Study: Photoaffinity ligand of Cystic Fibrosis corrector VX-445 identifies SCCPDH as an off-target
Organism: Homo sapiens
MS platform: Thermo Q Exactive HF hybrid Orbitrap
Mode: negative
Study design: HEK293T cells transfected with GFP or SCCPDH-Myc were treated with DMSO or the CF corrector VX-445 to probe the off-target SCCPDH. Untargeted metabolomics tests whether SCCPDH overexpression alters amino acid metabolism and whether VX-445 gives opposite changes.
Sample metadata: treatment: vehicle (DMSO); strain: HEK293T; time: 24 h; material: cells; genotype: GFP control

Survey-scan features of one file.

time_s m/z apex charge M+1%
513 444.033 6.6e4 - -
514 132.867 1.1e5 - -
514 280.036 6.1e4 - -
514 134.865 4.5e4 - -
514 671.945 3.6e4 - -
514 573.967 7.1e4 - -
514 475.989 7.9e4 - -
514 134.864 6.1e4 - -
515 769.922 2.6e4 - -
515 268.983 2.3e4 - -
516 158.925 2.3e5 - -
516 196.894 1.3e5 - -
516 178.940 2.4e4 - -
516 132.867 9.8e4 - -
516 196.950 4.4e4 - -
516 444.820 4.2e4 - -
516 80.963 3.5e4 - -
516 488.877 1.9e5 - -
516 112.985 1.8e5 - -
516 294.927 3.6e4 - -
516 586.855 7.3e4 - -
516 608.837 7.2e4 - -
516 706.815 5.0e4 - -
516 178.884 4.1e4 - -
517 133.013 1.4e5 - -
517 261.073 1.6e5 1 11
517 512.823 3.3e4 - -
517 684.832 3.2e4 - -
517 510.859 1.3e5 - -
517 259.022 5.0e4 - -
517 804.792 3.2e4 - -
518 112.985 1.7e5 - -
518 542.797 2.8e4 - -
518 624.801 2.3e4 - -
518 168.042 1.1e5 - -
518 630.819 4.5e4 - -
518 91.030 2.3e4 - -
518 106.040 6.3e4 - -
519 132.867 8.2e4 - -
519 356.999 3.4e4 - -
519 728.797 2.5e4 - -
520 112.985 1.8e5 - -
520 314.905 1.8e5 - -
520 229.012 8.2e4 1 9
520 216.928 1.1e5 - -
520 445.017 1.5e5 - -
520 133.014 1.5e5 - -
520 532.841 5.3e4 - -
520 542.994 4.0e4 - -
521 133.013 1.7e5 - -
523 152.002 2.7e4 - -
523 508.998 2.7e4 - -
524 132.867 9.2e4 - -
525 275.089 4.5e4 - -
527 434.864 4.0e4 - -
527 326.989 6.9e4 1 8
528 229.012 1.9e5 1 5
528 176.935 1.3e5 - -
528 219.062 4.4e4 - -
528 211.001 3.3e4 - -
528 133.013 1.8e5 - -
529 132.867 9.9e4 - -
529 198.917 3.0e4 - -
529 318.076 2.3e4 - -
530 336.887 3.9e4 - -
532 133.013 1.9e5 - -
532 246.073 5.2e4 - -
533 164.956 5.4e4 - -
534 426.013 5.2e4 - -
535 112.985 2.2e5 - -
535 133.013 1.8e5 - -
535 321.130 8.9e4 1 17
535 253.050 2.8e4 - -
536 419.107 3.2e4 1 13
537 187.120 2.8e4 - -
537 273.038 5.6e4 - -
537 174.040 4.7e4 - -
539 398.026 8.7e4 - -
540 112.985 2.2e5 - -
542 405.092 1.8e5 1 12
545 91.030 2.5e4 - -
547 252.039 5.6e4 - -
547 274.021 2.7e4 - -
547 467.035 3.2e4 - -
547 489.017 2.2e4 - -
547 391.040 2.9e4 - -
547 271.081 2.3e4 - -
548 131.082 1.5e5 1 6
548 93.046 3.2e4 - -
548 112.985 2.0e5 - -
549 191.019 2.4e5 - -
549 210.028 3.1e4 - -
550 247.057 1.3e5 - -
550 229.046 4.0e4 - -
551 280.104 3.2e4 - -
551 450.173 5.9e4 1 19
551 92.996 4.7e4 - -
552 231.027 4.3e4 - -
555 296.984 2.2e4 - -
555 420.022 5.4e4 - -
555 356.999 1.3e5 - -
556 338.989 3.1e4 - -
557 241.012 1.3e5 1 6
557 278.993 2.6e4 - -
557 460.028 7.0e4 - -
558 363.054 6.9e4 1 16
558 482.010 2.4e4 - -
558 579.987 2.3e4 - -
559 422.088 7.7e4 1 17
560 194.946 1.6e5 - -
560 267.072 2.2e4 - -
561 213.085 3.0e4 - -
561 135.029 2.9e4 - -
561 195.050 2.3e5 1 8
561 112.985 2.2e5 - -
561 132.867 8.0e4 - -
561 116.928 1.0e5 - -
561 107.025 4.8e4 - -
562 146.101 5.0e4 - -
562 378.981 3.3e4 - -
562 476.958 2.8e4 - -
562 115.003 3.3e4 - -
563 195.051 2.1e5 - -
563 225.099 4.5e4 - -
563 171.006 1.5e5 - -
563 392.013 3.5e4 1 24
563 370.031 2.7e4 - -
563 489.990 2.7e4 - -
563 294.036 2.7e4 - -
563 106.040 5.0e4 - -
563 336.051 2.4e4 - -
565 104.025 3.8e4 - -
565 111.008 2.6e4 - -
566 371.015 4.7e4 - -
566 187.941 3.2e4 - -
566 131.082 4.7e4 - -
566 533.068 2.2e4 - -
569 334.126 3.3e4 - -
571 258.038 2.2e5 - -
572 136.862 2.8e4 - -
572 220.988 2.4e4 - -
575 549.168 5.2e4 1 24
575 601.140 2.3e4 1 20
575 784.152 3.3e4 - -
578 387.010 3.3e4 - -
578 348.001 2.4e4 - -
579 289.033 1.4e5 1 9
579 194.946 1.6e5 - -
581 121.040 2.7e4 - -
581 132.867 9.5e4 - -
586 343.091 4.4e4 - -
586 134.046 1.2e5 1 7
587 342.088 2.1e5 - -
587 174.955 1.9e5 - -
591 378.981 2.3e4 - -
591 356.999 9.4e4 1 7
592 382.551 3.1e4 - -
592 112.985 2.1e5 - -
592 91.030 2.7e4 - -
593 275.125 2.3e5 1 11
593 260.026 2.9e4 1 29
593 373.102 4.2e4 1 14
595 261.109 8.4e4 1 14
595 449.153 4.5e4 - -
596 354.061 1.2e5 1 14
597 782.063 4.2e4 - -
597 475.090 2.4e4 - -
598 267.010 2.2e4 - -
598 73.569 7.1e4 - -
598 761.084 5.9e4 1 26
598 662.605 4.7e4 - -
598 858.058 3.3e4 1 31
598 377.114 2.2e5 - -
598 730.091 4.8e4 1 29
598 711.092 4.7e4 2 50
598 993.659 2.5e4 2 91
599 112.936 1.8e5 - -
599 158.978 7.8e4 - -
599 134.046 7.7e4 - -
600 378.117 3.3e4 - -
601 290.968 2.7e4 - -
601 884.172 6.4e4 1 36
601 319.043 5.9e4 - -
601 235.003 2.5e4 - -
602 223.056 1.5e5 1 8
602 90.010 5.6e4 - -
602 443.128 3.8e4 - -
602 481.090 3.7e4 - -
602 192.023 3.3e4 - -
602 134.027 3.1e4 - -
603 111.008 3.9e4 - -
603 320.040 2.8e4 - -
603 341.019 4.7e4 - -
603 243.042 7.5e4 - -
603 465.109 2.4e4 - -
604 112.985 1.9e5 - -
604 438.996 3.0e4 - -
604 356.999 7.2e4 1 11
605 112.985 2.0e5 - -
605 260.026 2.7e4 - -
